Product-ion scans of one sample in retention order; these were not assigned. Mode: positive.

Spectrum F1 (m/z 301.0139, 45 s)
BEGIN PEAKS
> mz 186.0890 intens 1000
> mz 221.0579 intens 525
> mz 185.0814 intens 493
> mz 108.0678 intens 332
> mz 204.0311 intens 190
> mz 223.0533 intens 153
> mz 187.0932 intens 100
> mz 107.0615 intens 87
> mz 222.0620 intens 81
> mz 159.0800 intens 77
> mz 219.0434 intens 56
> mz 169.0621 intens 47
> mz 235.1080 intens 43
> mz 109.0705 intens 42
END PEAKS

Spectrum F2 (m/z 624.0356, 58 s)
BEGIN PEAKS
> mz 622.0287 intens 1000
> mz 540.0039 intens 158
> mz 477.9872 intens 73
> mz 558.0126 intens 50
> mz 393.9690 intens 42
> mz 413.9778 intens 41
END PEAKS

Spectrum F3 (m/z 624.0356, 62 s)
BEGIN PEAKS
> mz 622.0305 intens 1000
> mz 540.0067 intens 165
> mz 477.9889 intens 62
> mz 558.0159 intens 51
> mz 475.9946 intens 44
END PEAKS

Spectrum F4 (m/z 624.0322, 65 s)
BEGIN PEAKS
> mz 622.0294 intens 1000
> mz 540.0052 intens 180
> mz 477.9875 intens 69
> mz 558.0169 intens 55
> mz 475.9933 intens 42
END PEAKS

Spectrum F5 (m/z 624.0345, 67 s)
BEGIN PEAKS
> mz 622.0291 intens 1000
> mz 540.0053 intens 157
> mz 477.9873 intens 69
> mz 558.0146 intens 53
> mz 475.9911 intens 48
> mz 393.9682 intens 47
END PEAKS

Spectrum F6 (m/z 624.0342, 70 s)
BEGIN PEAKS
> mz 622.0297 intens 1000
> mz 540.0055 intens 130
> mz 477.9889 intens 75
END PEAKS

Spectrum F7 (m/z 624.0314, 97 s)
BEGIN PEAKS
> mz 622.0286 intens 1000
> mz 540.0055 intens 138
> mz 477.9869 intens 79
> mz 558.0155 intens 56
> mz 393.9710 intens 49
END PEAKS

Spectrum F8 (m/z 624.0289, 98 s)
BEGIN PEAKS
> mz 622.0293 intens 1000
> mz 540.0070 intens 147
> mz 477.9875 intens 53
> mz 558.0179 intens 52
> mz 393.9727 intens 48
END PEAKS

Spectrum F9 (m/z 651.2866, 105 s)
BEGIN PEAKS
> mz 244.1275 intens 1000
> mz 204.0847 intens 730
> mz 186.0741 intens 492
> mz 126.0534 intens 379
> mz 168.0625 intens 240
> mz 138.0536 intens 229
> mz 587.3043 intens 213
> mz 144.0638 intens 209
> mz 357.2109 intens 200
> mz 245.1277 intens 182
> mz 205.0937 intens 162
> mz 295.1694 intens 147
> mz 204.1144 intens 145
> mz 187.0727 intens 138
> mz 227.0970 intens 133
> mz 588.3088 intens 128
> mz 622.0194 intens 124
> mz 366.1259 intens 120
> mz 344.1779 intens 111
> mz 311.1367 intens 108
> mz 357.2377 intens 105
> mz 455.1941 intens 105
> mz 231.0956 intens 103
> mz 395.9873 intens 103
> mz 228.0843 intens 101
> mz 412.1328 intens 100
> mz 556.2244 intens 99
> mz 147.0408 intens 92
END PEAKS

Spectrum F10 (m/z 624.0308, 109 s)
BEGIN PEAKS
> mz 622.0292 intens 1000
> mz 540.0052 intens 152
> mz 558.0142 intens 64
> mz 477.9869 intens 62
> mz 393.9686 intens 55
END PEAKS

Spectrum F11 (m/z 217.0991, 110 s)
BEGIN PEAKS
> mz 144.0793 intens 1000
> mz 145.0813 intens 352
> mz 143.0718 intens 295
> mz 117.0668 intens 218
> mz 128.0462 intens 187
> mz 176.9327 intens 162
> mz 144.1042 intens 128
> mz 148.1252 intens 120
> mz 112.0896 intens 114
> mz 127.0382 intens 114
> mz 130.0636 intens 110
> mz 101.9707 intens 109
> mz 122.0934 intens 101
> mz 129.9824 intens 101
> mz 131.0028 intens 99
> mz 170.0698 intens 99
> mz 204.0425 intens 99
> mz 100.9136 intens 96
> mz 146.9014 intens 96
> mz 197.8661 intens 96
> mz 200.0727 intens 94
> mz 123.0860 intens 93
> mz 113.9645 intens 91
> mz 118.0684 intens 91
> mz 179.9144 intens 91
> mz 155.0562 intens 89
> mz 214.9834 intens 89
> mz 169.1309 intens 88
END PEAKS

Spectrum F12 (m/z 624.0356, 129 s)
BEGIN PEAKS
> mz 622.0295 intens 1000
> mz 540.0051 intens 121
> mz 477.9890 intens 57
> mz 558.0147 intens 51
END PEAKS

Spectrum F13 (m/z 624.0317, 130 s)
BEGIN PEAKS
> mz 622.0287 intens 1000
> mz 540.0060 intens 181
> mz 558.0151 intens 65
> mz 477.9879 intens 60
> mz 475.9932 intens 55
> mz 455.9854 intens 42
END PEAKS

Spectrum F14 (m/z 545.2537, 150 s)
BEGIN PEAKS
> mz 229.1547 intens 1000
> mz 116.0732 intens 377
> mz 230.1521 intens 319
> mz 260.0869 intens 250
> mz 212.0982 intens 228
> mz 159.1010 intens 220
> mz 185.0550 intens 211
> mz 134.0970 intens 204
> mz 231.1326 intens 177
> mz 155.0816 intens 175
> mz 249.0908 intens 162
> mz 213.1193 intens 155
> mz 335.0353 intens 155
> mz 337.0978 intens 148
> mz 229.1248 intens 144
> mz 127.0429 intens 142
> mz 452.2304 intens 142
> mz 271.0888 intens 138
> mz 317.1117 intens 138
> mz 286.1768 intens 135
> mz 329.7011 intens 135
> mz 153.9935 intens 133
> mz 240.0485 intens 133
> mz 158.0829 intens 131
> mz 346.1725 intens 129
> mz 443.7069 intens 129
> mz 151.1479 intens 128
> mz 312.1720 intens 128
END PEAKS

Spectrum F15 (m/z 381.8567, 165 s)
BEGIN PEAKS
> mz 156.0758 intens 1000
> mz 110.0711 intens 650
> mz 127.0481 intens 342
> mz 112.0872 intens 252
> mz 199.1068 intens 233
> mz 238.0824 intens 227
> mz 341.2152 intens 215
> mz 145.0589 intens 207
> mz 244.1733 intens 191
> mz 227.1030 intens 190
> mz 136.0749 intens 188
> mz 153.0626 intens 187
> mz 287.1490 intens 180
> mz 175.1220 intens 179
> mz 338.1754 intens 176
> mz 129.0673 intens 160
> mz 305.1521 intens 157
> mz 226.1555 intens 152
> mz 166.0596 intens 149
> mz 195.1157 intens 149
> mz 365.1795 intens 148
> mz 355.2019 intens 146
> mz 282.1155 intens 145
> mz 185.0926 intens 138
> mz 228.1053 intens 138
> mz 297.6850 intens 137
> mz 101.0716 intens 132
> mz 217.1076 intens 129
END PEAKS

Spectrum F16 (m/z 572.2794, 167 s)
BEGIN PEAKS
> mz 156.0752 intens 1000
> mz 110.0715 intens 762
> mz 145.0630 intens 337
> mz 229.1486 intens 316
> mz 187.1059 intens 304
> mz 259.1037 intens 292
> mz 255.1427 intens 273
> mz 157.0763 intens 233
> mz 144.0768 intens 220
> mz 572.2729 intens 203
> mz 173.0957 intens 191
> mz 120.0813 intens 186
> mz 185.1038 intens 183
> mz 130.0839 intens 175
> mz 285.1602 intens 164
> mz 569.1686 intens 159
> mz 218.1204 intens 158
> mz 315.1667 intens 152
> mz 112.0877 intens 149
> mz 387.1768 intens 144
> mz 314.1489 intens 141
> mz 489.2143 intens 139
> mz 95.0588 intens 137
> mz 442.1867 intens 135
> mz 217.1151 intens 131
> mz 481.2448 intens 131
> mz 557.2412 intens 131
> mz 308.1691 intens 127
END PEAKS

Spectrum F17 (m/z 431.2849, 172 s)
BEGIN PEAKS
> mz 127.0388 intens 1000
> mz 185.1632 intens 399
> mz 213.1565 intens 291
> mz 173.0914 intens 163
> mz 219.1327 intens 154
> mz 203.1057 intens 152
> mz 199.1746 intens 116
> mz 201.0836 intens 108
> mz 166.0948 intens 100
> mz 129.0424 intens 95
> mz 214.1639 intens 94
> mz 214.0824 intens 88
> mz 227.1831 intens 86
> mz 187.1065 intens 85
> mz 187.1487 intens 85
> mz 155.0818 intens 84
> mz 186.1674 intens 83
> mz 219.0422 intens 79
> mz 339.1739 intens 77
> mz 188.0633 intens 75
> mz 157.1456 intens 74
> mz 204.0967 intens 74
> mz 147.0846 intens 73
> mz 236.0921 intens 72
> mz 388.1316 intens 70
> mz 399.1447 intens 70
> mz 201.1194 intens 69
> mz 284.1367 intens 68
END PEAKS

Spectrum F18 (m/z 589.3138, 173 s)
BEGIN PEAKS
> mz 215.1377 intens 1000
> mz 169.0961 intens 620
> mz 204.0915 intens 485
> mz 240.1319 intens 439
> mz 302.1665 intens 417
> mz 141.1008 intens 409
> mz 203.1007 intens 384
> mz 185.0928 intens 376
> mz 186.0763 intens 364
> mz 138.0560 intens 360
> mz 520.2356 intens 342
> mz 167.0347 intens 326
> mz 387.2015 intens 324
> mz 277.1142 intens 314
> mz 126.0577 intens 296
> mz 359.2124 intens 296
> mz 199.1840 intens 288
> mz 274.0916 intens 284
> mz 127.0389 intens 280
> mz 191.1211 intens 268
> mz 352.1528 intens 268
> mz 205.0794 intens 241
> mz 232.1033 intens 229
> mz 357.1673 intens 223
> mz 187.0743 intens 215
> mz 130.0673 intens 213
> mz 398.6619 intens 209
> mz 329.1848 intens 205
END PEAKS

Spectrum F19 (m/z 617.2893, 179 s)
BEGIN PEAKS
> mz 244.1260 intens 1000
> mz 331.9486 intens 956
> mz 171.0742 intens 890
> mz 540.0072 intens 856
> mz 212.1000 intens 740
> mz 475.9930 intens 713
> mz 128.0688 intens 696
> mz 121.0289 intens 685
> mz 126.0567 intens 680
> mz 205.0719 intens 608
> mz 601.2896 intens 608
> mz 197.0396 intens 597
> mz 414.1937 intens 563
> mz 477.9952 intens 563
> mz 214.0637 intens 525
> mz 496.2326 intens 525
> mz 286.1606 intens 520
> mz 300.0835 intens 503
> mz 376.1930 intens 497
> mz 186.0964 intens 492
> mz 533.1877 intens 492
> mz 215.1382 intens 486
> mz 354.6710 intens 470
> mz 272.1248 intens 458
> mz 443.7362 intens 458
> mz 562.5855 intens 458
> mz 141.0668 intens 453
> mz 389.1387 intens 453
END PEAKS

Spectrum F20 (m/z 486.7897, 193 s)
BEGIN PEAKS
> mz 242.1490 intens 1000
> mz 243.1325 intens 928
> mz 183.1127 intens 666
> mz 201.1212 intens 660
> mz 199.1794 intens 616
> mz 229.1163 intens 587
> mz 197.1294 intens 513
> mz 211.1052 intens 481
> mz 147.1142 intens 434
> mz 213.0878 intens 410
> mz 101.0676 intens 322
> mz 204.1348 intens 294
> mz 216.0990 intens 291
> mz 339.1648 intens 276
> mz 184.1136 intens 256
> mz 156.0766 intens 228
> mz 303.2024 intens 225
> mz 156.0993 intens 222
> mz 137.0581 intens 194
> mz 299.1417 intens 188
> mz 186.1227 intens 187
> mz 130.0878 intens 185
> mz 195.0725 intens 185
> mz 185.1676 intens 182
> mz 116.0667 intens 181
> mz 186.1633 intens 181
> mz 312.1518 intens 181
> mz 129.1007 intens 175
END PEAKS

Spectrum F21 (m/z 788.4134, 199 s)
BEGIN PEAKS
> mz 788.4109 intens 1000
> mz 316.1854 intens 850
> mz 169.1320 intens 771
> mz 197.1264 intens 696
> mz 186.0841 intens 625
> mz 403.2214 intens 546
> mz 299.1685 intens 490
> mz 282.1447 intens 477
> mz 473.2327 intens 456
> mz 420.1844 intens 431
> mz 455.2245 intens 365
> mz 351.1699 intens 358
> mz 195.1156 intens 340
> mz 138.0561 intens 325
> mz 770.4130 intens 323
> mz 428.2232 intens 290
> mz 360.1483 intens 285
> mz 368.1962 intens 273
> mz 283.1415 intens 269
> mz 456.2204 intens 262
> mz 258.1382 intens 256
> mz 438.1968 intens 256
> mz 177.0539 intens 254
> mz 317.1901 intens 250
> mz 669.3590 intens 248
> mz 204.0841 intens 242
> mz 353.1921 intens 238
> mz 386.2075 intens 238
END PEAKS

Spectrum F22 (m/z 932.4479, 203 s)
BEGIN PEAKS
> mz 414.1946 intens 1000
> mz 325.1854 intens 590
> mz 535.2454 intens 504
> mz 382.2014 intens 431
> mz 681.3171 intens 425
> mz 297.1914 intens 402
> mz 204.0866 intens 394
> mz 226.1168 intens 314
> mz 916.4644 intens 314
> mz 584.2656 intens 308
> mz 354.2154 intens 263
> mz 682.3191 intens 259
> mz 138.0542 intens 227
> mz 415.2003 intens 212
> mz 416.1863 intens 210
> mz 283.1389 intens 200
> mz 471.2194 intens 200
> mz 298.1914 intens 194
> mz 927.3474 intens 194
> mz 436.2233 intens 192
> mz 317.1493 intens 190
> mz 741.3994 intens 188
> mz 585.2592 intens 186
> mz 649.3245 intens 176
> mz 568.2937 intens 169
> mz 198.1181 intens 167
> mz 298.2442 intens 165
> mz 366.1411 intens 165
END PEAKS

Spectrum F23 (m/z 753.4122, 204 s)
BEGIN PEAKS
> mz 284.1595 intens 1000
> mz 187.1072 intens 217
> mz 285.1626 intens 170
> mz 252.1307 intens 132
> mz 553.3018 intens 95
> mz 470.2569 intens 88
> mz 442.2707 intens 77
> mz 181.0924 intens 76
> mz 452.2428 intens 72
> mz 270.1444 intens 69
> mz 169.0977 intens 67
> mz 424.2565 intens 67
> mz 173.1281 intens 63
> mz 355.1940 intens 62
> mz 381.2099 intens 62
> mz 155.0804 intens 62
> mz 339.1615 intens 61
> mz 554.3004 intens 61
> mz 471.2629 intens 59
> mz 204.0869 intens 58
> mz 453.2511 intens 49
> mz 167.0396 intens 48
> mz 298.1707 intens 48
> mz 199.1030 intens 48
> mz 555.2898 intens 46
> mz 126.0547 intens 43
> mz 110.0726 intens 43
> mz 408.2241 intens 42
END PEAKS

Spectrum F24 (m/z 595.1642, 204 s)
BEGIN PEAKS
> mz 195.0099 intens 1000
> mz 421.0895 intens 308
> mz 409.0869 intens 276
> mz 325.0746 intens 257
> mz 163.0386 intens 233
> mz 379.0770 intens 230
> mz 427.1053 intens 227
> mz 120.0806 intens 203
> mz 244.1333 intens 196
> mz 361.0710 intens 173
> mz 295.0594 intens 152
> mz 128.0666 intens 150
> mz 391.0806 intens 148
> mz 136.0719 intens 146
> mz 439.1001 intens 146
> mz 326.0681 intens 140
> mz 559.1802 intens 140
> mz 183.1128 intens 138
> mz 457.1087 intens 138
> mz 541.1353 intens 138
> mz 143.1186 intens 135
> mz 337.0724 intens 134
> mz 403.0822 intens 128
> mz 566.1320 intens 124
> mz 193.0937 intens 121
> mz 196.0124 intens 119
> mz 268.0767 intens 118
> mz 253.1162 intens 117
END PEAKS

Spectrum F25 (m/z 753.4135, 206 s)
BEGIN PEAKS
> mz 284.1592 intens 1000
> mz 187.1070 intens 322
> mz 181.0959 intens 188
> mz 252.1327 intens 174
> mz 270.1426 intens 116
> mz 285.1628 intens 114
> mz 229.1548 intens 88
> mz 126.0544 intens 74
> mz 173.1254 intens 74
> mz 188.1098 intens 64
> mz 199.1053 intens 59
> mz 173.0933 intens 56
> mz 442.2631 intens 51
> mz 182.1030 intens 51
> mz 129.0697 intens 50
> mz 553.2966 intens 48
> mz 253.1302 intens 48
> mz 355.1973 intens 47
> mz 357.1739 intens 47
> mz 138.0559 intens 45
> mz 274.0929 intens 45
> mz 216.0936 intens 44
> mz 141.1022 intens 44
> mz 345.1389 intens 43
END PEAKS

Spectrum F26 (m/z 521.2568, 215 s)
BEGIN PEAKS
> mz 521.2572 intens 1000
> mz 120.0797 intens 27
> mz 259.1003 intens 15
> mz 187.1422 intens 14
> mz 230.1417 intens 14
> mz 275.1309 intens 13
> mz 190.0713 intens 13
> mz 159.0931 intens 13
> mz 163.0451 intens 13
> mz 302.1633 intens 13
> mz 244.1320 intens 12
> mz 265.1131 intens 12
> mz 307.1449 intens 12
> mz 302.1131 intens 11
> mz 474.1501 intens 11
> mz 431.2725 intens 11
> mz 237.1210 intens 11
> mz 343.6811 intens 11
> mz 419.2216 intens 11
> mz 201.1127 intens 10
> mz 244.0847 intens 10
> mz 187.1123 intens 10
> mz 263.1269 intens 10
> mz 458.2280 intens 10
> mz 255.1194 intens 10
> mz 299.0622 intens 10
> mz 478.2491 intens 10
> mz 219.0808 intens 10
END PEAKS

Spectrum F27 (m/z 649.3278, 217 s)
BEGIN PEAKS
> mz 120.0792 intens 1000
> mz 319.1402 intens 632
> mz 172.0704 intens 603
> mz 370.2067 intens 537
> mz 259.1441 intens 524
> mz 649.3264 intens 511
> mz 157.0966 intens 469
> mz 271.1397 intens 468
> mz 325.1865 intens 417
> mz 214.1163 intens 343
> mz 427.2322 intens 327
> mz 430.2065 intens 325
> mz 458.2054 intens 287
> mz 328.1608 intens 285
> mz 373.1867 intens 276
> mz 410.2005 intens 260
> mz 274.1163 intens 258
> mz 177.1020 intens 245
> mz 256.1642 intens 244
> mz 209.0889 intens 243
> mz 353.1828 intens 240
> mz 129.0992 intens 229
> mz 382.2095 intens 226
> mz 529.2774 intens 224
> mz 231.1469 intens 220
> mz 169.0948 intens 213
> mz 394.1727 intens 206
> mz 285.0207 intens 200
END PEAKS

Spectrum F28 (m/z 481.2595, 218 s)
BEGIN PEAKS
> mz 481.2614 intens 1000
> mz 137.0599 intens 174
> mz 396.1868 intens 146
> mz 163.0358 intens 143
> mz 156.0072 intens 140
> mz 211.0035 intens 127
> mz 164.0735 intens 125
> mz 166.0833 intens 125
> mz 187.1086 intens 118
> mz 183.0080 intens 104
> mz 175.0739 intens 102
> mz 255.1077 intens 92
> mz 91.0548 intens 89
> mz 147.1114 intens 88
> mz 169.1305 intens 87
> mz 338.1244 intens 86
> mz 189.0605 intens 84
> mz 388.1946 intens 79
> mz 311.1295 intens 77
> mz 129.1010 intens 74
> mz 343.1725 intens 74
> mz 120.0814 intens 74
> mz 320.1527 intens 74
> mz 310.1783 intens 73
> mz 130.0838 intens 70
> mz 277.1058 intens 70
> mz 356.1264 intens 70
> mz 228.9634 intens 69
END PEAKS

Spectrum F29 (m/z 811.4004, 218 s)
BEGIN PEAKS
> mz 274.0923 intens 1000
> mz 204.0868 intens 597
> mz 292.1055 intens 436
> mz 215.1399 intens 329
> mz 186.0768 intens 246
> mz 167.0312 intens 242
> mz 256.0837 intens 224
> mz 421.2782 intens 216
> mz 126.0563 intens 215
> mz 121.0284 intens 176
> mz 138.0504 intens 171
> mz 197.0446 intens 169
> mz 752.4449 intens 158
> mz 214.0687 intens 157
> mz 127.0833 intens 147
> mz 168.0344 intens 146
> mz 650.3694 intens 145
> mz 178.0585 intens 141
> mz 187.1105 intens 138
> mz 196.0618 intens 127
> mz 541.3061 intens 122
> mz 168.0690 intens 119
> mz 136.0747 intens 113
> mz 496.1942 intens 112
> mz 523.3324 intens 112
> mz 179.0317 intens 109
> mz 187.0783 intens 109
> mz 188.0731 intens 109
END PEAKS

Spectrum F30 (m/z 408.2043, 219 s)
BEGIN PEAKS
> mz 110.0706 intens 1000
> mz 157.1320 intens 695
> mz 367.1324 intens 472
> mz 349.1230 intens 371
> mz 225.0972 intens 364
> mz 253.0934 intens 362
> mz 350.1150 intens 346
> mz 120.0791 intens 276
> mz 332.0974 intens 254
> mz 322.1154 intens 235
> mz 156.0777 intens 234
> mz 235.0795 intens 229
> mz 257.1399 intens 226
> mz 285.1338 intens 209
> mz 402.2080 intens 198
> mz 304.1027 intens 186
> mz 236.0679 intens 185
> mz 114.1025 intens 173
> mz 254.0943 intens 170
> mz 303.1389 intens 166
> mz 167.0852 intens 151
> mz 265.1510 intens 151
> mz 191.0801 intens 145
> mz 310.6844 intens 133
> mz 249.1253 intens 129
> mz 263.0798 intens 128
> mz 136.0838 intens 127
> mz 220.1188 intens 126
END PEAKS

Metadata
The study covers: Homo sapiens, Rattus norvegicus
Acquired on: maXis
Preparation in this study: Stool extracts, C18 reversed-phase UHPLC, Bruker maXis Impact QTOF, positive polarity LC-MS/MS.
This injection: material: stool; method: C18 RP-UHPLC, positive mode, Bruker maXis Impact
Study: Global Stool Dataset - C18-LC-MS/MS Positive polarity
